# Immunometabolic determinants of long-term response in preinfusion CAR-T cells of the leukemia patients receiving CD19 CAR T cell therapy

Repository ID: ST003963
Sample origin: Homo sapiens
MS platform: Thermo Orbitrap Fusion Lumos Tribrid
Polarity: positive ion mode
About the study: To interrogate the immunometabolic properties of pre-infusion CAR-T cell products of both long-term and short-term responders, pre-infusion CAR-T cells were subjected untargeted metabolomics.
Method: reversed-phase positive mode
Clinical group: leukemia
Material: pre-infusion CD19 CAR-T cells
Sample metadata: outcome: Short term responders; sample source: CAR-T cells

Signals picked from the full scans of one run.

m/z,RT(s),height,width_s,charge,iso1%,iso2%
762.506,716,2.3e5,6,-,-,-
792.491,716,2.3e5,6,-,-,-
599.504,716,2.3e5,9,-,-,-
716.523,716,2.2e5,4,-,-,-
794.506,716,2.1e5,4,-,-,-
702.563,716,2.1e5,12,-,-,-
718.538,716,1.8e5,9,-,-,-
746.570,717,1.2e6,10,1,42,-
787.668,717,9.8e5,9,1,39,-
801.685,717,9.7e5,5,1,31,-
834.599,717,9.3e5,9,1,60,-
178.284,717,8.8e5,18,-,-,-
651.535,717,6.6e5,6,1,50,-
802.594,717,6.3e5,10,1,45,-
828.734,717,5.4e5,10,1,79,-
879.742,717,4.6e5,8,1,56,-
802.536,717,4.5e5,6,1,77,-
184.073,717,4.3e5,9,-,-,-
746.510,717,4.3e5,4,-,-,-
748.583,717,4.1e5,6,1,38,-
729.647,717,3.8e5,5,-,-,-
733.616,717,3.5e5,5,-,-,-
778.619,717,2.5e5,6,-,-,-
824.577,717,2.4e5,6,-,-,-
773.663,717,2.4e5,7,-,-,-
502.293,717,2.3e5,9,-,-,-
781.622,717,2.3e5,10,-,-,-
718.575,717,2.1e5,9,-,-,-
856.750,717,1.9e5,11,-,-,-
924.839,717,1.7e5,6,-,-,-
830.749,717,1.5e6,10,-,-,-
746.607,717,1.5e6,12,1,54,-
613.640,717,1.4e6,5,-,-,-
828.552,717,1.3e6,6,1,52,-
768.552,717,1.2e6,6,1,38,18
837.681,717,1.1e6,5,1,48,-
644.682,717,1.0e6,5,-,-,-
930.697,717,1.0e6,5,-,-,-
750.543,717,9.7e5,7,1,48,14
724.529,717,9.5e5,8,1,28,-
